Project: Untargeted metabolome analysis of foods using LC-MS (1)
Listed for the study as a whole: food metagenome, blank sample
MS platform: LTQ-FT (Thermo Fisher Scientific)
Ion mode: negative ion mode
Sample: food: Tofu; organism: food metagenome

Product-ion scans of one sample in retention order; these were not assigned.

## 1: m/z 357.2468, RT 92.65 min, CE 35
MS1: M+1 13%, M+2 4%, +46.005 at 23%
m/z | intensità (%)
171.012 | 3.5
201.095 | 2.2
215.071 | 2.5
229.102 | 2.0
243.308 | 3.0
255.101 | 2.2
263.256 | 4.5
271.298 | 4.0
273.226 | 2.6
285.302 | 2.2
297.153 | 3.5
299.197 | 2.7
310.808 | 2.0
323.351 | 4.3
339.374 | 100.0
341.306 | 15.3

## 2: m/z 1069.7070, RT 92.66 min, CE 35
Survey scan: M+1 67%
m/z | intensità (%)
951.682 | 46.9
979.443 | 33.4
999.318 | 44.5
1030.070 | 100.0

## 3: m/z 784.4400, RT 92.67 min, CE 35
m/z | intensità (%)
293.246 | 5.4
311.229 | 3.1
439.328 | 4.2
452.025 | 3.4
454.170 | 100.0
748.437 | 22.1

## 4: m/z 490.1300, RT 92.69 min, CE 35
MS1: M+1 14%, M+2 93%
m/z | intensità (%)
454.215 | 100.0

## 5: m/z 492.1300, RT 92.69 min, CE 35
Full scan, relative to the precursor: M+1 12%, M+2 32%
m/z | intensità (%)
454.217 | 47.4
455.271 | 31.7
456.215 | 100.0

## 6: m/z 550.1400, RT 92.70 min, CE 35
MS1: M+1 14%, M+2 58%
m/z | intensità (%)
201.792 | 14.7
219.893 | 61.2
454.283 | 100.0
504.291 | 2.5
505.478 | 2.4
512.320 | 3.0
513.230 | 3.2
514.323 | 37.7
531.369 | 2.3
532.313 | 4.3

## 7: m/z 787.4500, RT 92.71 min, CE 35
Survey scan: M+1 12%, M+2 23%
m/z | intensità (%)
295.341 | 4.8
311.356 | 3.0
327.347 | 4.6
441.308 | 3.0
454.211 | 9.2
455.377 | 15.9
456.234 | 100.0
457.205 | 39.4
524.335 | 2.3
699.381 | 2.4
748.437 | 8.3
749.571 | 6.6
750.551 | 8.7
751.566 | 9.0

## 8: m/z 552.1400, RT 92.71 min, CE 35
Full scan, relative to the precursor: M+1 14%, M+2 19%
m/z | intensità (%)
203.903 | 18.0
219.892 | 33.6
220.893 | 11.4
221.913 | 69.7
454.463 | 14.2
455.302 | 39.7
456.325 | 100.0
462.284 | 2.7
477.477 | 4.0
506.265 | 8.6
507.282 | 8.0
508.372 | 3.7
514.195 | 13.6
515.163 | 9.0
516.193 | 25.3
533.305 | 5.6
534.320 | 5.4
537.335 | 2.7

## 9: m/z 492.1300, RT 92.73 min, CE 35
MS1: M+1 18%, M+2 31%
m/z | intensità (%)
454.231 | 48.0
455.258 | 30.3
456.184 | 100.0

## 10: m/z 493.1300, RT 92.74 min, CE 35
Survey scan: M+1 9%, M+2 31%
m/z | intensità (%)
454.229 | 43.5
455.245 | 23.5
456.226 | 100.0
457.233 | 53.1

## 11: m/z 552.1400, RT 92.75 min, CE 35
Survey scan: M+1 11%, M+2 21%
m/z | intensità (%)
201.762 | 9.3
203.858 | 14.3
219.793 | 24.7
220.865 | 7.7
221.822 | 52.8
455.094 | 31.7
456.314 | 100.0
492.445 | 3.8
506.204 | 2.7
507.275 | 6.2
508.401 | 2.1
514.276 | 10.3
515.367 | 7.9
516.391 | 17.9
533.726 | 10.1
534.458 | 3.0
537.372 | 2.6

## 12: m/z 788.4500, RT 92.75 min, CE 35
m/z | intensità (%)
279.222 | 13.9
280.342 | 6.5
296.196 | 3.3
311.318 | 4.5
442.225 | 2.6
442.994 | 2.6
454.214 | 5.2
456.338 | 88.5
457.262 | 71.4
458.198 | 100.0
506.977 | 3.5
701.407 | 5.5
741.559 | 7.8
742.531 | 8.5
749.778 | 7.3
750.607 | 14.6
751.710 | 12.1
752.559 | 12.7

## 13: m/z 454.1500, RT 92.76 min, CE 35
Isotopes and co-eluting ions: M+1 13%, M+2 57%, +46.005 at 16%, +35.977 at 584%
m/z | intensità (%)
200.805 | 100.0
201.873 | 2.3
215.933 | 2.7
271.066 | 2.0
407.338 | 39.2
408.314 | 13.3
409.396 | 2.1
417.098 | 5.7
418.183 | 2.9
419.224 | 14.3
434.962 | 4.0
435.985 | 5.1
436.851 | 2.6
439.236 | 21.6

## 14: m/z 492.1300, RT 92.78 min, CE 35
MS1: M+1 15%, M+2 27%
m/z | intensità (%)
454.244 | 47.2
455.237 | 30.7
456.286 | 100.0

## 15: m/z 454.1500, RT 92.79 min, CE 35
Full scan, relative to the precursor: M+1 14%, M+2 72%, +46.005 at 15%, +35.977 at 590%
m/z | intensità (%)
200.827 | 100.0
201.943 | 3.1
215.989 | 3.9
218.961 | 3.1
257.078 | 2.0
313.094 | 2.7
407.355 | 29.4
408.428 | 12.9
409.400 | 2.6
410.201 | 2.8
417.314 | 2.6
418.678 | 5.2
419.386 | 16.7
435.024 | 5.6
436.370 | 3.8
439.284 | 28.3

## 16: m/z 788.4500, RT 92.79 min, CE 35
m/z | intensità (%)
279.313 | 9.6
311.323 | 4.2
441.422 | 8.6
442.130 | 5.7
454.340 | 5.7
456.254 | 100.0
457.316 | 97.9
458.210 | 97.2
700.628 | 3.9
701.517 | 2.8
704.529 | 2.8
742.408 | 15.7
749.691 | 8.4
750.570 | 17.4
751.688 | 20.0
752.477 | 7.6
770.222 | 2.6
771.691 | 3.2

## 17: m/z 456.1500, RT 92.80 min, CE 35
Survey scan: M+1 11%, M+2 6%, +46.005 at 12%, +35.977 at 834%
m/z | intensità (%)
200.896 | 20.3
201.877 | 10.4
202.898 | 100.0
204.032 | 4.9
217.923 | 3.1
368.876 | 3.2
409.272 | 6.5
410.426 | 4.2
411.330 | 2.7
412.296 | 5.1
419.330 | 43.7
420.437 | 16.5
421.333 | 9.6
436.963 | 8.6
438.247 | 8.1
440.229 | 8.9
441.361 | 23.4
449.453 | 2.1

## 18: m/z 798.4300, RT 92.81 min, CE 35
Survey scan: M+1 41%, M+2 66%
m/z | intensità (%)
383.335 | 4.3
432.160 | 5.3
454.170 | 98.7
466.285 | 3.9
468.326 | 100.0
495.326 | 12.3
499.447 | 5.4
553.229 | 6.9
571.226 | 5.6
590.096 | 6.4
671.223 | 10.2
751.503 | 82.5
752.570 | 29.8
753.472 | 6.8
760.518 | 4.5
762.457 | 56.9
779.740 | 13.4
780.574 | 15.8

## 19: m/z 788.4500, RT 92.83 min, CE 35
m/z | intensità (%)
279.350 | 3.7
280.300 | 3.6
295.362 | 2.4
312.228 | 3.1
328.239 | 3.5
441.210 | 3.1
442.683 | 5.5
454.169 | 6.2
456.155 | 100.0
457.207 | 93.5
458.222 | 73.9
700.669 | 4.0
701.326 | 8.7
742.617 | 9.0
749.562 | 8.0
750.676 | 14.7
751.532 | 13.3
752.329 | 11.1

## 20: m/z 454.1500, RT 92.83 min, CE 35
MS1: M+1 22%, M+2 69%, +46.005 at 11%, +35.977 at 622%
m/z | intensità (%)
200.789 | 100.0
201.825 | 4.0
215.903 | 3.2
218.854 | 3.9
256.994 | 2.2
407.351 | 23.6
408.389 | 12.7
417.322 | 2.8
419.297 | 10.2
435.416 | 4.1
439.242 | 22.5

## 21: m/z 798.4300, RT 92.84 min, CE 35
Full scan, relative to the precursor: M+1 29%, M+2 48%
m/z | intensità (%)
425.261 | 7.1
432.336 | 8.0
454.224 | 100.0
456.349 | 6.7
466.083 | 7.4
468.201 | 70.6
493.201 | 8.0
498.493 | 4.7
514.420 | 6.9
529.224 | 4.3
530.294 | 6.5
554.546 | 4.8
674.114 | 5.2
751.587 | 24.2
752.574 | 8.4
762.460 | 42.6
779.720 | 7.1
780.538 | 12.9

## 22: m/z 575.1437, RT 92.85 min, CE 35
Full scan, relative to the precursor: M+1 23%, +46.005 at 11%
m/z | intensità (%)
219.945 | 11.2
243.905 | 33.4
244.736 | 13.3
478.260 | 22.4
499.364 | 19.7
501.069 | 38.7
506.368 | 17.5
519.467 | 32.8
520.501 | 66.6
521.464 | 20.8
528.254 | 12.0
529.190 | 23.9
530.771 | 100.0
531.374 | 58.1
537.265 | 12.6
538.470 | 11.5
556.332 | 46.7
557.354 | 55.5

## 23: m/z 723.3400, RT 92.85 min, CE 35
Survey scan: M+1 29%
m/z | intensità (%)
253.122 | 18.9
287.231 | 3.6
676.934 | 12.9
677.551 | 100.0

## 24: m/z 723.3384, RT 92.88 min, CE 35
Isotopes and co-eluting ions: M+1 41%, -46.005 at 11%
m/z | intensità (%)
253.125 | 15.9
287.349 | 2.3
677.369 | 100.0

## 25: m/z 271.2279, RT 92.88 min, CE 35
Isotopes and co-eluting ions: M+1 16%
m/z | intensità (%)
144.956 | 2.1
197.229 | 2.9
202.075 | 2.4
209.215 | 4.2
211.161 | 4.5
213.162 | 3.0
217.930 | 2.7
227.274 | 6.1
235.089 | 14.5
235.892 | 3.0
241.269 | 5.3
244.907 | 3.3
253.202 | 100.0
255.276 | 5.9
256.932 | 2.8

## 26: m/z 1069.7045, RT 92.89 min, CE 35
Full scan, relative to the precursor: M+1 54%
m/z | intensità (%)
716.055 | 12.0
755.503 | 100.0
881.773 | 16.6
943.555 | 25.0
969.722 | 51.1
973.472 | 31.5
995.663 | 34.8

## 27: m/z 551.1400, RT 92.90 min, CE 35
m/z | intensità (%)
201.843 | 15.0
219.778 | 100.0
402.063 | 3.1
448.726 | 3.8
454.245 | 84.7
455.184 | 30.1
464.444 | 3.3
478.823 | 6.6
492.312 | 7.8
493.396 | 5.4
502.548 | 2.7
506.553 | 2.8
514.270 | 20.0
515.254 | 14.7
531.450 | 2.9
532.642 | 22.3
533.406 | 6.1
535.357 | 3.2

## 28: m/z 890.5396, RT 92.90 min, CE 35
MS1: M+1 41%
m/z | intensità (%)
560.565 | 5.2
759.725 | 7.2
830.560 | 100.0
844.505 | 3.4
852.543 | 5.1
854.557 | 8.9
873.250 | 2.9

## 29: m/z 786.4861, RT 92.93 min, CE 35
m/z | intensità (%)
277.342 | 12.3
279.250 | 38.7
294.268 | 11.9
295.334 | 23.2
311.242 | 25.2
327.327 | 14.9
454.280 | 20.4
455.238 | 28.6
456.312 | 100.0
490.466 | 4.1
506.319 | 5.9
508.584 | 8.3
524.364 | 7.0
699.401 | 6.0
740.267 | 7.7
748.799 | 11.5
750.120 | 14.1
750.761 | 10.9

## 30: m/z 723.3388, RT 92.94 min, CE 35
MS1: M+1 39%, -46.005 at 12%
m/z | intensità (%)
253.130 | 16.3
287.334 | 2.3
677.376 | 100.0
678.329 | 2.4

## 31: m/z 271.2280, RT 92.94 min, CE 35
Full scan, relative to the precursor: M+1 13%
m/z | intensità (%)
177.162 | 2.4
183.082 | 2.5
211.078 | 5.2
225.255 | 49.0
227.154 | 18.3
229.076 | 2.8
235.104 | 12.1
251.141 | 3.3
253.268 | 100.0

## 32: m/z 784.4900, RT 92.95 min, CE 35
m/z | intensità (%)
293.339 | 75.8
350.254 | 3.1
439.417 | 4.4
453.675 | 5.4
454.290 | 100.0
508.430 | 16.8
544.606 | 2.4
697.607 | 2.7
748.535 | 14.7
750.441 | 4.3
766.265 | 2.1

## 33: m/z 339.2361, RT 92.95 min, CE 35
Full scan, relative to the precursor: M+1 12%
m/z | intensità (%)
183.031 | 27.0
184.027 | 3.2
295.153 | 9.5
321.271 | 100.0
323.367 | 15.0

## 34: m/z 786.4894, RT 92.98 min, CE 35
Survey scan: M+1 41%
m/z | intensità (%)
277.322 | 9.3
279.338 | 49.5
293.263 | 36.7
295.343 | 24.5
311.285 | 20.2
312.134 | 4.6
327.329 | 12.5
454.121 | 14.1
455.221 | 33.5
456.264 | 100.0
508.409 | 4.7
509.426 | 4.2
524.449 | 9.4
699.567 | 12.3
726.455 | 3.3
748.777 | 4.8
749.851 | 8.4
750.679 | 19.5

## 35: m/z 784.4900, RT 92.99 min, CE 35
m/z | intensità (%)
253.230 | 2.2
293.359 | 60.5
311.183 | 25.8
439.283 | 8.1
454.271 | 100.0
490.271 | 3.7
508.437 | 10.6
748.587 | 15.1

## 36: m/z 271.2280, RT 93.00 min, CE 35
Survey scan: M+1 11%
m/z | intensità (%)
169.148 | 2.0
196.996 | 2.8
201.040 | 2.8
209.137 | 5.7
211.243 | 2.1
215.203 | 2.8
225.260 | 43.9
227.138 | 8.8
235.284 | 12.6
253.191 | 100.0
255.093 | 3.5

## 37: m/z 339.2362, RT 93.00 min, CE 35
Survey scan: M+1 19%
m/z | intensità (%)
183.061 | 24.0
183.877 | 3.0
196.988 | 2.5
245.303 | 2.6
271.314 | 6.5
275.289 | 2.1
295.097 | 8.3
311.319 | 2.9
321.265 | 100.0
322.140 | 4.4
323.289 | 20.3

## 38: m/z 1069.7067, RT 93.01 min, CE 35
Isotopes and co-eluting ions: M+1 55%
m/z | intensità (%)
458.359 | 100.0
863.157 | 49.8
880.757 | 36.5
1025.814 | 34.0
1032.907 | 62.8

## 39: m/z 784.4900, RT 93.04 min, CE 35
m/z | intensità (%)
279.304 | 2.9
293.334 | 73.6
311.229 | 25.9
439.324 | 5.8
452.432 | 3.8
454.299 | 100.0
490.371 | 3.8
508.436 | 15.1
748.557 | 18.8
765.280 | 2.3
767.186 | 2.2

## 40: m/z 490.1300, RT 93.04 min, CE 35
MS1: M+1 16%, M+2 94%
m/z | intensità (%)
454.280 | 100.0

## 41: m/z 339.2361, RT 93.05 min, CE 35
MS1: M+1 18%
m/z | intensità (%)
170.095 | 2.7
183.058 | 30.5
184.086 | 4.5
197.119 | 4.5
245.871 | 2.4
271.342 | 11.6
285.162 | 2.7
295.166 | 7.8
311.098 | 3.0
321.292 | 100.0
323.285 | 15.6

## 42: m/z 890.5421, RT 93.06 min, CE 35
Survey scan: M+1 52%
m/z | intensità (%)
759.538 | 7.6
830.592 | 100.0
872.242 | 2.7

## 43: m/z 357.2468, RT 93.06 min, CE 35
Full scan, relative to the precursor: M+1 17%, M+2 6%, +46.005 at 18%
m/z | intensità (%)
171.109 | 2.8
215.180 | 4.7
229.138 | 4.9
255.268 | 5.3
257.303 | 4.8
269.232 | 2.1
271.302 | 4.1
277.301 | 2.9
283.189 | 2.4
285.242 | 4.3
287.220 | 3.3
297.243 | 3.3
299.296 | 6.1
315.177 | 5.0
321.377 | 2.2
323.282 | 4.3
339.302 | 100.0
341.323 | 28.8

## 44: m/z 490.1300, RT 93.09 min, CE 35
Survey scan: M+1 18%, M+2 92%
m/z | intensità (%)
454.197 | 100.0
455.231 | 3.2
471.318 | 2.4

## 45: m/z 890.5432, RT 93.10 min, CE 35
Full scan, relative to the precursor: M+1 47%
m/z | intensità (%)
759.502 | 10.3
830.519 | 100.0
844.216 | 2.6
852.593 | 6.6

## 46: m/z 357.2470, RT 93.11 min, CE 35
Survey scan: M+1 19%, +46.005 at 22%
m/z | intensità (%)
185.101 | 2.4
187.020 | 2.9
215.136 | 4.1
229.207 | 4.2
241.277 | 2.9
243.094 | 3.2
269.138 | 4.0
271.258 | 2.7
285.307 | 7.5
299.258 | 5.8
301.274 | 4.1
311.217 | 2.3
313.078 | 4.0
323.337 | 8.6
339.337 | 100.0
340.900 | 12.4

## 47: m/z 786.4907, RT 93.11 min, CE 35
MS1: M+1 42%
m/z | intensità (%)
275.110 | 7.9
279.253 | 50.3
280.300 | 7.7
294.291 | 7.1
295.366 | 21.1
311.267 | 20.1
442.248 | 9.3
455.268 | 18.7
456.212 | 100.0
457.277 | 43.3
506.428 | 7.0
524.436 | 23.3
699.256 | 9.4
700.627 | 7.7
749.365 | 10.3
750.437 | 12.7
751.616 | 24.0
769.373 | 7.9

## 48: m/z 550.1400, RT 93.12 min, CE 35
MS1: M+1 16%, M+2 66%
m/z | intensità (%)
166.811 | 2.8
201.868 | 24.0
219.841 | 71.3
274.914 | 2.5
353.400 | 2.7
401.157 | 3.4
453.096 | 2.0
454.202 | 100.0
468.209 | 2.3
469.776 | 3.0
478.196 | 4.9
493.787 | 3.2
504.702 | 2.5
506.448 | 10.2
512.081 | 4.1
514.175 | 36.5
531.146 | 9.1
532.055 | 7.6

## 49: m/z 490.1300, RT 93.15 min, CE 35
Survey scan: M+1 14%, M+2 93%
m/z | intensità (%)
454.208 | 100.0

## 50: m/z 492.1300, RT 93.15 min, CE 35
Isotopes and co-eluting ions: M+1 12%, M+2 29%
m/z | intensità (%)
454.248 | 45.2
455.258 | 15.1
456.237 | 100.0
473.453 | 2.0

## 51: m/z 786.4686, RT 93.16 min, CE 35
m/z | intensità (%)
279.291 | 37.8
293.341 | 9.8
294.210 | 10.0
295.235 | 13.6
311.249 | 11.5
312.356 | 9.3
327.232 | 13.3
441.234 | 4.9
454.155 | 36.6
455.230 | 29.2
456.274 | 100.0
506.277 | 3.9
508.598 | 5.3
509.368 | 4.3
524.325 | 9.8
699.423 | 17.6
748.732 | 16.9
750.290 | 25.4

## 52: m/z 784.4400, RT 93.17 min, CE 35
m/z | intensità (%)
293.327 | 49.9
311.242 | 12.4
417.331 | 2.3
439.222 | 6.3
454.157 | 100.0
490.303 | 5.5
508.404 | 11.1
571.919 | 2.3
697.587 | 3.8
748.563 | 29.4

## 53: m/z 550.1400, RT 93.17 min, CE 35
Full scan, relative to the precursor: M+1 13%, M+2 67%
m/z | intensità (%)
166.865 | 2.2
201.820 | 9.9
219.806 | 49.3
243.106 | 2.1
247.102 | 2.1
264.957 | 2.8
454.193 | 100.0
487.658 | 2.6
495.392 | 3.4
496.096 | 2.6
506.522 | 3.7
511.478 | 2.8
514.261 | 26.0
522.096 | 2.1
531.390 | 3.5
532.267 | 4.6
533.206 | 2.9
535.337 | 2.2

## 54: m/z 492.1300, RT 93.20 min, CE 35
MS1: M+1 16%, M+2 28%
m/z | intensità (%)
292.948 | 7.3
343.119 | 6.0
446.449 | 2.6
447.472 | 3.1
454.260 | 49.0
455.341 | 27.5
456.241 | 100.0
473.388 | 5.8
474.216 | 3.7

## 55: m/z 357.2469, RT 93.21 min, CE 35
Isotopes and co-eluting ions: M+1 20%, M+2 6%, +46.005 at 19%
m/z | intensità (%)
199.096 | 2.3
201.057 | 2.9
215.235 | 5.2
229.170 | 3.7
243.205 | 2.8
257.195 | 3.9
271.213 | 3.7
285.107 | 2.6
299.150 | 3.7
313.174 | 2.2
323.287 | 10.1
339.263 | 100.0
341.222 | 16.0

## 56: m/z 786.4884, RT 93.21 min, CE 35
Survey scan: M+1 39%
m/z | intensità (%)
277.292 | 4.3
279.293 | 100.0
294.194 | 4.0
311.258 | 15.1
312.375 | 4.2
313.304 | 4.9
327.213 | 20.2
454.431 | 12.1
456.280 | 63.9
457.255 | 30.1
459.390 | 3.7
463.466 | 8.7
509.320 | 3.8
524.436 | 13.8
699.491 | 18.1
749.505 | 5.6
750.744 | 16.6
751.552 | 9.2

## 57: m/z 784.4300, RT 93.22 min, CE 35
m/z | intensità (%)
293.324 | 56.9
387.903 | 3.0
439.338 | 3.6
454.165 | 100.0
456.321 | 2.1
490.288 | 4.4
508.440 | 7.0
639.315 | 2.6
697.417 | 3.7
748.464 | 21.4
766.230 | 8.0
767.425 | 2.6

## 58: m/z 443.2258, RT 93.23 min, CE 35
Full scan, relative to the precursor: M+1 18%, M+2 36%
m/z | intensità (%)
187.227 | 7.8
271.171 | 7.1
289.018 | 7.3
291.259 | 7.9
311.358 | 9.6
333.407 | 9.2
335.237 | 31.9
339.287 | 16.5
352.891 | 13.1
355.278 | 33.6
381.179 | 19.1
387.376 | 100.0
388.458 | 20.7
389.318 | 30.9
390.267 | 7.9
399.190 | 13.1
407.282 | 23.7
425.467 | 92.7

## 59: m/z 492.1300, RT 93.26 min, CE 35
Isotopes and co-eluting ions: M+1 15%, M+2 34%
m/z | intensità (%)
342.965 | 3.2
454.222 | 44.1
455.248 | 20.3
456.239 | 100.0
457.381 | 2.3
473.253 | 3.7

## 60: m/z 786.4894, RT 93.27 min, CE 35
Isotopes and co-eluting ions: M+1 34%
m/z | intensità (%)
279.256 | 100.0
280.333 | 42.1
295.287 | 37.5
311.309 | 18.9
327.325 | 39.0
328.240 | 7.6
441.531 | 4.9
454.251 | 19.4
455.385 | 22.2
456.315 | 98.1
457.276 | 38.0
492.347 | 7.1
506.413 | 12.6
507.579 | 6.4
524.363 | 28.3
699.620 | 28.9
751.461 | 6.7
769.582 | 6.2

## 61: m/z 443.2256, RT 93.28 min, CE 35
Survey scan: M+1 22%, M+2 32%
m/z | intensità (%)
179.010 | 8.1
253.163 | 10.1
283.302 | 9.6
295.207 | 12.5
299.277 | 10.0
339.381 | 13.0
341.143 | 16.7
343.367 | 11.7
353.300 | 56.2
355.317 | 17.1
369.248 | 7.8
382.300 | 14.9
389.385 | 40.8
399.261 | 22.5
407.146 | 14.2
424.212 | 9.2
425.233 | 100.0
425.980 | 9.8

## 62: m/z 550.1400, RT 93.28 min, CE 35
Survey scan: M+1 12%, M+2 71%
m/z | intensità (%)
201.766 | 27.0
219.808 | 51.5
383.379 | 3.4
454.282 | 100.0
466.342 | 4.2
477.170 | 6.8
478.470 | 7.0
488.247 | 3.7
490.570 | 12.3
495.381 | 5.4
503.910 | 9.3
505.344 | 17.6
506.690 | 6.4
514.104 | 30.0
515.604 | 3.6
531.551 | 10.1
532.432 | 5.0
534.765 | 5.9

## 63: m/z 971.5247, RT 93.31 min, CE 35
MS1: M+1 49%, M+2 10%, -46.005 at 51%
m/z | intensità (%)
497.786 | 30.2
600.815 | 35.2
615.551 | 17.6
631.385 | 42.7
640.650 | 45.2
642.636 | 24.4
748.494 | 16.8
823.255 | 12.0
834.543 | 9.4
869.489 | 53.5
871.986 | 42.7
890.827 | 10.7
896.509 | 43.7
921.215 | 19.4
926.634 | 66.7
935.591 | 77.9
953.752 | 100.0

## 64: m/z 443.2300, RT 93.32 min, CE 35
m/z | intensità (%)
169.070 | 6.6
241.077 | 5.4
253.286 | 8.9
271.197 | 6.7
339.407 | 18.7
351.385 | 9.4
353.388 | 24.5
355.257 | 13.4
383.365 | 5.8
387.465 | 100.0
388.464 | 8.1
389.402 | 26.2
399.397 | 7.8
405.234 | 5.9
406.278 | 7.3
407.983 | 8.4
424.323 | 12.5
425.328 | 54.4

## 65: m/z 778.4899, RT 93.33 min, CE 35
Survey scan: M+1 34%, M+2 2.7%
m/z | intensità (%)
255.292 | 58.1
343.341 | 100.0
452.296 | 4.8
534.215 | 4.5
540.395 | 10.0
576.581 | 4.3
590.013 | 3.7
692.253 | 4.5
702.294 | 3.0
704.154 | 3.1
717.694 | 8.7
718.776 | 6.0
731.808 | 4.9
732.600 | 3.0
738.446 | 2.9
742.546 | 11.3
759.556 | 3.9
760.513 | 10.3

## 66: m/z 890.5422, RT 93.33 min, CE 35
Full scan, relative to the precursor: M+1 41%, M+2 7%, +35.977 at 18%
m/z | intensità (%)
512.486 | 2.9
613.431 | 3.3
644.085 | 3.9
760.357 | 3.1
775.464 | 2.1
791.796 | 2.3
830.663 | 17.9
831.576 | 100.0
833.903 | 2.8
845.793 | 4.6
854.746 | 2.5

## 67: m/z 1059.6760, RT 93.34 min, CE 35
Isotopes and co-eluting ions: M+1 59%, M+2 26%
m/z | intensità (%)
311.025 | 100.0
327.091 | 10.7
635.565 | 15.3
711.509 | 37.0
805.191 | 42.4
921.765 | 13.0
998.698 | 13.0
1014.128 | 24.2
1023.470 | 34.4
1041.543 | 42.9

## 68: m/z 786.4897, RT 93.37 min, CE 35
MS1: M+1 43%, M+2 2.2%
m/z | intensità (%)
279.139 | 51.6
293.313 | 8.7
294.190 | 8.3
295.302 | 8.0
312.254 | 5.2
313.256 | 6.0
327.221 | 17.1
454.179 | 21.5
455.222 | 20.0
456.316 | 100.0
491.484 | 3.9
508.343 | 3.2
524.299 | 12.9
615.532 | 4.8
699.463 | 25.9
748.395 | 6.2
750.581 | 22.2
767.525 | 7.8

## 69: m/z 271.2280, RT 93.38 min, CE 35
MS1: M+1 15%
m/z | intensità (%)
198.993 | 3.6
209.108 | 2.5
226.991 | 9.0
235.153 | 23.9
251.266 | 6.4
253.196 | 100.0
255.089 | 4.3

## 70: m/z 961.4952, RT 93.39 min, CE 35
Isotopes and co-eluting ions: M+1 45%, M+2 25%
m/z | intensità (%)
367.185 | 2.9
505.229 | 2.7
895.946 | 3.0
914.668 | 2.2
925.621 | 100.0
944.057 | 2.1

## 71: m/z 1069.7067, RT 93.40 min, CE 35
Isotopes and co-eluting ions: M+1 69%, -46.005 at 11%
m/z | intensità (%)
734.529 | 22.1
845.668 | 27.3
862.523 | 94.1
969.836 | 71.4
1015.543 | 100.0
1033.542 | 54.5

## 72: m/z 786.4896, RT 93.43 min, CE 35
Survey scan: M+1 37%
m/z | intensità (%)
279.275 | 64.7
294.306 | 8.3
295.327 | 9.0
311.262 | 6.8
312.362 | 6.3
327.262 | 35.0
417.168 | 4.5
441.288 | 4.7
454.264 | 21.7
455.249 | 21.5
456.200 | 100.0
492.187 | 8.6
524.329 | 14.2
699.285 | 18.1
728.736 | 4.4
748.604 | 16.9
749.506 | 16.6
750.505 | 21.2

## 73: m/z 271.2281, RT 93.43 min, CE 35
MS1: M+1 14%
m/z | intensità (%)
201.925 | 2.6
211.082 | 6.6
225.246 | 41.2
227.224 | 14.8
235.209 | 15.8
241.229 | 3.3
253.224 | 100.0

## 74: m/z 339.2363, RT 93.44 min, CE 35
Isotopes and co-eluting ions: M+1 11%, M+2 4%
m/z | intensità (%)
129.052 | 2.4
183.007 | 16.9
269.263 | 2.0
271.288 | 8.2
277.181 | 2.3
295.261 | 8.0
302.163 | 2.3
303.185 | 7.3
311.090 | 4.6
321.238 | 100.0
323.275 | 16.9
